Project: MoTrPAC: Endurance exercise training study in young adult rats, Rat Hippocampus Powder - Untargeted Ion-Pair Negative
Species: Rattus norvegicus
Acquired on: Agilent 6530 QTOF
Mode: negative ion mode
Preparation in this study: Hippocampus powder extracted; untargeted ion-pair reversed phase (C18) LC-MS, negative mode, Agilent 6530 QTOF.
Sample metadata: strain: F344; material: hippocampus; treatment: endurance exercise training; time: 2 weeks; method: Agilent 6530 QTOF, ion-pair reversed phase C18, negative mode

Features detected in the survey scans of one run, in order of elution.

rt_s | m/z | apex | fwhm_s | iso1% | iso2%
971 | 615.210 | 1.4e3 | 6 | - | -
971 | 612.236 | 1.0e3 | 10 | - | -
972 | 530.232 | 3.9e3 | 8 | 19 | -
972 | 611.544 | 2.1e3 | 9 | 49 | -
972 | 463.161 | 2.1e3 | 8 | 30 | 38
972 | 958.637 | 1.7e3 | 8 | - | -
972 | 536.182 | 1.3e3 | 8 | - | -
973 | 960.611 | 3.0e3 | 7 | 57 | 26
973 | 865.559 | 2.5e3 | 8 | 43 | -
973 | 907.530 | 1.6e3 | 12 | - | -
973 | 868.543 | 1.6e3 | 8 | - | -
973 | 950.884 | 1.1e3 | 8 | - | -
973 | 904.553 | 1.1e3 | 15 | 68 | -
973 | 1026.198 | 1.1e3 | 6 | - | -
973 | 62.987 | 1.1e3 | 11 | - | -
974 | 913.607 | 3.1e3 | 8 | 51 | 28
974 | 916.585 | 2.6e3 | 9 | 68 | -
974 | 761.414 | 1.1e3 | 5 | - | -
975 | 872.558 | 2.5e3 | 8 | 67 | -
975 | 1144.134 | 2.2e3 | 8 | - | -
976 | 634.270 | 4.2e3 | 9 | 39 | -
976 | 719.247 | 3.6e3 | 10 | 48 | -
976 | 825.560 | 2.9e3 | 8 | 52 | -
976 | 974.179 | 2.7e3 | 9 | 30 | -
976 | 546.317 | 2.6e3 | 9 | - | -
976 | 1059.158 | 2.0e3 | 9 | 41 | -
976 | 484.274 | 1.5e3 | 14 | - | -
976 | 777.500 | 1.1e3 | 10 | - | -
977 | 869.582 | 4.0e3 | 9 | 40 | -
977 | 804.225 | 3.8e3 | 9 | 26 | -
977 | 889.202 | 3.1e3 | 9 | 36 | -
977 | 828.528 | 1.4e3 | 9 | - | -
977 | 933.551 | 1.1e3 | 10 | - | -
978 | 401.899 | 2.9e3 | 38 | - | -
978 | 418.297 | 1.3e3 | 7 | - | -
978 | 435.288 | 1.1e3 | 8 | - | -
979 | 486.876 | 2.6e3 | 43 | - | -
979 | 781.532 | 2.5e3 | 8 | 50 | -
979 | 886.575 | 1.4e3 | 8 | - | -
980 | 405.268 | 2.3e3 | 7 | - | -
980 | 882.513 | 1.0e3 | 9 | - | -
981 | 490.332 | 1.4e3 | 8 | - | -
981 | 737.505 | 1.4e3 | 9 | - | -
982 | 444.316 | 2.7e3 | 6 | - | -
982 | 569.357 | 2.0e3 | 8 | 53 | -
982 | 445.370 | 1.2e3 | 6 | - | -
982 | 629.449 | 1.2e3 | 6 | - | -
983 | 868.064 | 1.5e3 | 39 | - | -
983 | 1122.996 | 1.3e3 | 31 | 45 | -
983 | 396.147 | 1.3e3 | 38 | - | -
984 | 1166.696 | 5.5e3 | 35 | - | -
984 | 656.831 | 5.3e3 | 41 | - | -
984 | 1049.013 | 1.7e3 | 6 | 80 | -
984 | 443.248 | 1.3e3 | 12 | - | -
984 | 826.488 | 1.2e3 | 8 | - | -
985 | 571.854 | 5.4e3 | 45 | - | -
986 | 889.520 | 1.7e3 | 13 | 54 | -
986 | 467.286 | 1.5e3 | 8 | - | -
986 | 1038.018 | 1.5e3 | 35 | 37 | -
986 | 433.332 | 1.2e3 | 7 | - | -
986 | 913.581 | 1.2e3 | 9 | 86 | -
987 | 891.534 | 1.1e3 | 36 | - | -
987 | 399.323 | 1.1e3 | 28 | - | -
987 | 931.530 | 1.0e3 | 14 | - | -
989 | 861.504 | 3.2e3 | 6 | 68 | 30
989 | 269.249 | 2.1e3 | 10 | - | -
989 | 316.921 | 2.1e3 | 35 | - | -
989 | 307.265 | 1.8e3 | 11 | - | -
989 | 580.344 | 1.5e3 | 6 | - | -
989 | 953.040 | 1.4e3 | 34 | - | -
990 | 1115.500 | 3.2e3 | 10 | 118 | -
990 | 1157.990 | 2.2e3 | 8 | 78 | -
990 | 1094.014 | 2.0e3 | 9 | 94 | -
990 | 935.522 | 1.2e3 | 4 | - | -
990 | 351.251 | 1.1e3 | 8 | - | -
991 | 1063.524 | 5.1e3 | 9 | 14 | -
991 | 1019.490 | 1.9e3 | 25 | - | -
991 | 357.278 | 1.4e3 | 8 | - | -
992 | 1083.025 | 3.8e3 | 10 | 112 | -
992 | 850.538 | 2.2e3 | 46 | - | -
992 | 1137.005 | 1.3e3 | 8 | 45 | -
993 | 1116.502 | 2.8e3 | 9 | - | -
993 | 748.483 | 1.7e3 | 9 | 42 | -
993 | 477.953 | 1.1e3 | 25 | - | -
994 | 1117.008 | 1.3e3 | 9 | - | -
995 | 459.330 | 1.5e3 | 8 | - | -
995 | 209.949 | 1.4e3 | 23 | - | -
995 | 935.544 | 1.2e3 | 8 | - | -
995 | 915.527 | 1.0e3 | 39 | - | -
996 | 527.311 | 1.5e3 | 8 | - | -
997 | 793.577 | 1.8e3 | 14 | - | -
997 | 707.549 | 1.1e3 | 10 | - | -
998 | 851.543 | 1.6e3 | 27 | 63 | -
998 | 63.993 | 1.2e3 | 41 | - | -
998 | 633.042 | 1.0e3 | 37 | - | -
999 | 767.565 | 1.8e3 | 21 | - | -
999 | 572.314 | 1.6e3 | 9 | - | -
999 | 492.321 | 1.6e3 | 29 | - | -
999 | 878.510 | 1.3e3 | 14 | 52 | -
1000 | 961.535 | 1.5e3 | 27 | - | -
1000 | 495.299 | 1.3e3 | 13 | - | -
1000 | 826.492 | 1.1e3 | 24 | - | -
1001 | 847.572 | 1.3e3 | 17 | - | -
1003 | 417.322 | 4.0e3 | 7 | 31 | -
1003 | 907.534 | 1.2e3 | 12 | 76 | -
1003 | 835.520 | 1.0e3 | 6 | - | -
1004 | 768.523 | 1.4e3 | 41 | - | -
1005 | 415.326 | 2.0e3 | 8 | - | -
1006 | 544.281 | 2.2e3 | 70 | 49 | -
1006 | 458.331 | 2.0e3 | 7 | - | -
1006 | 494.330 | 1.6e3 | 25 | - | -
1008 | 954.649 | 1.2e3 | 6 | - | -
1009 | 736.519 | 1.2e3 | 41 | - | -
1010 | 878.523 | 1.2e3 | 4 | - | -
1010 | 595.995 | 1.1e3 | 16 | - | -
1010 | 901.588 | 1.0e3 | 18 | - | -
1011 | 1083.024 | 2.0e3 | 10 | - | -
1011 | 880.518 | 1.0e3 | 41 | - | -
1012 | 845.559 | 1.4e3 | 8 | - | -
1012 | 1094.519 | 1.2e3 | 9 | - | -
1013 | 821.567 | 2.8e3 | 34 | - | -
1013 | 484.276 | 1.1e3 | 21 | - | -
1013 | 782.554 | 1.1e3 | 13 | - | -
1013 | 833.497 | 1.0e3 | 8 | - | -
1014 | 793.538 | 4.5e3 | 36 | 63 | -
1014 | 871.569 | 1.3e3 | 22 | - | -
1014 | 1061.504 | 1.1e3 | 9 | - | -
1014 | 1002.622 | 1.1e3 | 8 | - | -
1015 | 1018.012 | 3.6e3 | 9 | 89 | -
1015 | 1019.505 | 2.0e3 | 12 | - | -
1015 | 1054.232 | 1.6e3 | 6 | - | -
1015 | 613.384 | 1.4e3 | 13 | - | -
1016 | 544.422 | 2.1e3 | 6 | - | -
1016 | 903.465 | 1.9e3 | 10 | 82 | -
1016 | 803.624 | 1.2e3 | 13 | - | -
1018 | 784.533 | 1.2e3 | 12 | - | -
1018 | 834.653 | 1.2e3 | 8 | - | -
1018 | 834.590 | 1.2e3 | 19 | - | -
1018 | 955.640 | 1.1e3 | 7 | - | -
1018 | 791.515 | 1.1e3 | 5 | - | -
1018 | 281.249 | 1.1e3 | 9 | - | -
1019 | 359.296 | 3.1e3 | 8 | 24 | -
1019 | 513.229 | 1.3e3 | 15 | - | -
1019 | 848.553 | 1.1e3 | 7 | - | -
1020 | 895.773 | 3.1e3 | 7 | 59 | 32
1020 | 639.399 | 2.0e3 | 13 | - | -
1020 | 611.276 | 2.0e3 | 13 | - | -
1020 | 735.508 | 1.5e3 | 9 | - | -
1020 | 696.255 | 1.1e3 | 10 | - | -
1020 | 561.487 | 1.0e3 | 15 | - | -
1020 | 430.250 | 1.0e3 | 11 | - | -
1020 | 977.775 | 1.0e3 | 8 | - | -
1021 | 532.248 | 5.4e3 | 12 | 38 | -
1021 | 649.527 | 4.3e3 | 9 | 65 | 22
1021 | 529.273 | 3.9e3 | 11 | 38 | -
1021 | 756.500 | 3.2e3 | 8 | - | -
1021 | 652.504 | 3.0e3 | 9 | 54 | 27
1021 | 753.525 | 2.7e3 | 6 | - | -
1021 | 985.832 | 1.8e3 | 11 | 71 | -
1021 | 734.509 | 1.8e3 | 13 | - | -
1021 | 538.197 | 1.6e3 | 12 | - | -
1021 | 467.172 | 1.4e3 | 11 | - | -
1021 | 838.511 | 1.4e3 | 7 | 40 | -
1021 | 910.646 | 1.0e3 | 29 | - | -
1021 | 699.230 | 1.0e3 | 11 | - | -
1021 | 636.424 | 1.0e3 | 17 | - | -
1022 | 1029.876 | 4.5e3 | 14 | 62 | -
1022 | 613.560 | 4.0e3 | 11 | 56 | -
1022 | 535.223 | 3.4e3 | 12 | 33 | -
1022 | 428.252 | 3.4e3 | 8 | - | -
1022 | 1011.858 | 3.2e3 | 14 | 100 | 45
1022 | 614.252 | 2.8e3 | 11 | 38 | -
1022 | 886.574 | 2.4e3 | 7 | - | -
1022 | 873.778 | 1.6e3 | 7 | 86 | 46
1022 | 507.279 | 1.5e3 | 14 | - | -
1022 | 731.535 | 1.4e3 | 13 | 72 | -
1022 | 759.477 | 1.4e3 | 6 | 71 | -
1023 | 425.277 | 3.7e3 | 13 | 38 | -
1023 | 465.176 | 2.8e3 | 11 | - | -
1023 | 617.227 | 1.8e3 | 12 | - | -
1023 | 620.200 | 1.1e3 | 11 | - | -
1024 | 981.018 | 4.3e3 | 7 | - | -
1024 | 510.254 | 2.8e3 | 13 | 38 | -
1024 | 937.478 | 1.8e3 | 16 | 114 | -
1024 | 889.521 | 1.6e3 | 17 | - | -
1024 | 914.572 | 1.0e3 | 9 | - | -
1025 | 947.970 | 2.9e3 | 9 | 104 | -
1025 | 937.485 | 2.0e3 | 9 | 102 | -
1025 | 957.472 | 1.6e3 | 11 | 97 | -
1025 | 871.588 | 1.5e3 | 9 | - | -
1026 | 431.226 | 2.1e3 | 15 | - | -
1026 | 1069.601 | 1.2e3 | 7 | 137 | -
1026 | 859.544 | 1.2e3 | 11 | - | -
1026 | 827.578 | 1.2e3 | 7 | - | -
1026 | 570.544 | 1.1e3 | 10 | - | -
1026 | 1014.860 | 1.1e3 | 10 | - | -
1026 | 468.283 | 1.1e3 | 19 | - | -
1026 | 927.462 | 1.0e3 | 10 | 88 | -
1027 | 391.284 | 2.6e3 | 9 | - | -
1027 | 958.965 | 2.2e3 | 11 | 110 | -
